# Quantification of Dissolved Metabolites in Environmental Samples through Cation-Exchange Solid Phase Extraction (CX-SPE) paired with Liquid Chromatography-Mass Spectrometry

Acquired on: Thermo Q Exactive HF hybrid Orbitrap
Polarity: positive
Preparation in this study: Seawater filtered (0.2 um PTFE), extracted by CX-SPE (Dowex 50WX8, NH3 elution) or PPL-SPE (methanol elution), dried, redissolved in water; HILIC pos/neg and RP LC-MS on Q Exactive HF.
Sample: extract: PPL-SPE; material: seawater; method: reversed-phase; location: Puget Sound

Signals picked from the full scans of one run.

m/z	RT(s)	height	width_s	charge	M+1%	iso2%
388.712	40	1.4e6	2	-	-	-
666.525	40	1.4e6	2	-	-	-
784.440	40	1.2e6	2	-	-	-
390.709	40	1.2e6	2	-	-	-
270.798	40	1.2e6	2	-	-	-
446.671	40	1.1e6	2	-	-	-
448.668	40	1.0e6	2	-	-	-
668.523	40	9.2e5	2	-	-	-
506.627	40	9.1e5	2	-	-	-
544.617	40	8.9e5	2	-	-	-
332.750	40	8.7e5	2	-	-	-
142.901	40	7.8e5	2	-	-	-
504.630	40	7.8e5	2	-	-	-
328.756	40	7.7e5	2	-	-	-
722.487	40	6.8e5	2	-	-	-
602.576	40	6.0e5	2	-	-	-
450.665	40	6.0e5	2	-	-	-
566.583	40	5.9e5	2	-	-	-
508.624	40	5.5e5	2	-	-	-
622.544	40	5.5e5	2	-	-	-
624.541	40	5.0e5	2	-	-	-
562.588	40	4.9e5	2	-	-	-
107.967	42	4.9e5	3	-	-	-
269.125	42	3.0e6	2	1	8	4
122.072	42	6.0e5	2	-	-	-
126.983	42	7.4e5	7	-	-	-
136.022	42	5.7e5	6	-	-	-
124.087	42	5.6e5	7	-	-	-
93.022	43	2.1e7	8	1	2	36
126.896	43	1.8e6	3	-	-	-
124.898	43	1.7e6	2	-	-	-
377.146	43	1.2e6	4	-	-	-
164.921	44	7.8e6	7	-	-	-
222.879	44	1.8e6	7	-	-	-
212.074	44	2.4e6	13	1	10	-
142.939	44	3.1e6	4	-	-	-
284.870	44	5.5e5	3	-	-	-
224.876	44	5.4e5	7	-	-	-
180.008	45	2.7e6	5	-	-	-
298.900	45	5.1e5	4	-	-	-
181.011	45	1.5e8	5	1	0	-
182.015	45	5.0e6	5	1	11	-
262.888	45	6.0e5	3	-	-	-
258.908	45	5.0e5	4	-	-	-
102.092	45	2.1e6	12	1	5	-
118.123	45	3.1e6	4	1	6	-
159.006	45	4.9e5	9	1	19	-
199.030	46	1.3e6	9	-	-	-
102.014	47	2.9e6	8	1	2	-
233.960	47	6.3e5	5	1	13	47
141.051	47	6.2e5	8	-	-	-
143.040	47	1.3e7	7	1	4	8
120.024	47	1.3e7	9	1	2	-
130.008	47	6.3e6	10	1	3	-
148.019	47	3.9e6	10	-	-	-
375.038	47	2.6e6	4	1	10	-
171.035	47	1.6e6	8	-	-	-
185.042	47	1.1e6	11	-	-	-
397.020	47	8.0e5	3	1	14	-
123.041	47	2.6e6	9	1	4	16
353.056	49	1.3e7	5	1	12	1
172.957	49	6.1e5	9	-	-	-
158.003	49	1.1e7	10	-	-	-
176.014	49	2.5e6	10	-	-	-
151.062	50	8.1e5	4	1	6	-
169.072	50	5.8e5	4	-	-	-
110.020	50	7.4e5	7	-	-	-
150.014	50	5.0e5	10	-	-	-
102.034	51	1.2e6	7	-	-	-
167.013	51	2.2e6	10	1	5	-
218.975	51	5.5e5	6	-	-	-
116.107	51	1.1e6	7	1	7	-
129.052	52	4.9e5	7	-	-	-
141.074	53	1.5e7	3	1	7	2
142.080	53	5.0e6	3	1	5	-
138.055	53	5.1e5	4	-	-	-
158.027	53	3.7e6	208	-	-	-
141.001	53	2.2e6	213	-	-	-
95.050	53	4.8e6	197	1	6	-
97.008	53	5.4e5	9	-	-	-
133.099	54	5.3e6	2	1	6	-
153.074	54	1.6e7	2	1	6	-
171.085	54	1.6e7	2	1	5	-
172.088	54	1.3e6	2	-	-	-
160.133	54	1.3e6	2	-	-	-
154.077	54	1.3e6	2	-	-	-
195.028	54	6.8e5	2	-	-	-
196.097	54	6.5e5	2	-	-	-
219.134	54	5.5e5	2	-	-	-
132.102	54	7.1e6	2	1	5	4
117.041	54	2.7e6	1	-	-	-
102.128	54	2.3e6	2	-	-	-
124.040	54	1.9e6	2	-	-	-
152.071	54	1.3e6	2	-	-	-
130.050	54	1.1e6	2	-	-	-
138.092	54	1.1e6	2	-	-	-
96.045	54	5.3e5	2	-	-	-
142.123	54	5.1e5	2	-	-	-
139.050	55	1.5e6	2	-	-	-
110.061	55	1.1e6	2	-	-	-
158.154	55	7.9e5	2	-	-	-
136.062	55	1.8e6	2	-	-	-
144.139	55	7.0e5	2	-	-	-
94.066	55	2.6e7	2	1	6	-
117.042	55	2.0e7	1	1	3	-
116.035	55	1.1e7	2	-	-	-
166.087	55	2.3e6	4	1	8	-
123.081	55	2.1e6	2	-	-	-
233.150	55	1.1e6	2	-	-	-
202.033	55	8.8e5	2	-	-	-
122.034	55	5.6e5	2	-	-	-
247.129	55	5.5e5	3	-	-	-
283.058	55	5.3e5	1	-	-	-
211.033	55	5.2e5	2	-	-	-
108.081	56	2.8e7	3	1	8	-
155.054	56	4.2e6	2	-	-	-
152.057	56	6.8e5	2	-	-	-
173.079	56	1.9e7	2	1	6	-
151.097	56	6.0e6	2	1	6	1
196.155	56	2.0e6	2	1	7	-
168.123	56	1.4e6	2	-	-	-
260.161	56	7.3e5	2	-	-	-
150.092	56	5.8e5	3	-	-	-
187.058	56	2.6e6	2	-	-	-
169.047	57	7.6e5	2	-	-	-
116.071	57	4.9e5	4	-	-	-
233.100	57	5.3e5	2	-	-	-
330.060	57	5.9e5	2	-	-	-
128.107	58	5.5e5	2	-	-	-
120.024	58	4.4e6	27	-	-	-
180.102	59	3.9e6	2	1	10	-
203.139	59	1.9e6	3	1	10	-
156.139	59	1.8e6	2	1	8	-
182.081	59	9.8e5	2	1	10	-
174.124	60	5.3e5	2	-	-	-
209.043	61	1.6e6	3	-	-	-
261.145	61	8.1e5	3	1	12	-
121.040	61	3.4e6	2	1	5	-
139.050	61	2.3e6	2	1	5	4
100.113	61	2.2e6	3	1	6	-
273.090	62	6.3e5	2	1	20	-
164.107	62	5.0e5	9	-	-	-
268.104	62	7.1e5	3	-	-	-
136.062	62	5.3e5	2	-	-	-
95.061	64	6.2e5	3	-	-	-
99.045	64	1.3e6	3	-	-	-
152.071	64	8.5e5	3	1	11	-
217.105	64	3.0e7	2	1	9	1
240.181	64	7.4e6	2	1	12	-
195.123	64	2.1e7	2	1	8	1
212.150	64	1.5e6	2	1	9	-
137.046	64	8.6e5	4	-	-	-
132.102	64	5.0e5	2	-	-	-
133.086	64	4.8e5	2	-	-	-
131.076	65	4.7e7	2	1	6	-
146.555	65	1.3e6	2	-	-	-
135.047	65	1.1e6	2	-	-	-
232.081	65	6.3e5	2	-	-	-
212.023	65	6.2e5	2	-	-	-
256.055	65	5.1e5	2	-	-	-
130.069	65	5.6e5	2	-	-	-
231.084	65	5.5e6	2	1	8	-
209.102	65	2.2e6	2	1	9	-
254.160	65	1.8e6	2	1	10	-
157.084	65	6.8e5	4	-	-	-
226.129	65	5.0e5	2	-	-	-
128.071	66	1.2e6	3	-	-	-
217.155	66	5.8e5	2	-	-	-
146.081	66	5.5e5	3	-	-	-
219.134	66	5.2e5	3	-	-	-
245.063	67	6.5e5	2	-	-	-
174.137	68	4.7e6	2	1	8	-
128.131	68	2.4e6	2	1	6	-
166.086	68	1.0e7	3	1	10	-
120.081	68	7.6e6	2	1	8	-
103.055	68	6.9e5	2	-	-	-
111.045	69	7.0e5	3	-	-	-
122.097	70	6.1e6	4	1	8	-
220.118	70	5.1e5	3	-	-	-
171.063	70	6.0e5	3	-	-	-
203.139	70	8.9e5	3	1	11	-
233.150	72	6.1e5	3	1	13	-
157.084	73	8.3e5	2	-	-	-
135.102	74	7.0e5	3	-	-	-
206.103	77	5.2e5	3	-	-	-
194.118	77	2.0e6	3	-	-	-
138.128	78	2.6e6	4	1	9	-
143.107	78	1.2e6	3	1	9	-
183.099	78	5.9e5	3	-	-	-
180.088	78	1.1e6	3	1	7	6
99.045	79	4.9e5	10	-	-	-
239.149	79	1.1e7	3	1	10	1
284.207	79	4.8e6	3	1	12	-
256.176	79	4.1e6	2	1	10	-
261.131	79	8.4e6	3	1	10	1
282.134	79	7.0e5	3	1	13	-
100.076	80	2.6e6	3	1	5	-
102.092	80	1.8e6	4	1	5	-
160.076	80	6.6e5	3	1	10	-
111.045	80	6.8e5	7	-	-	-
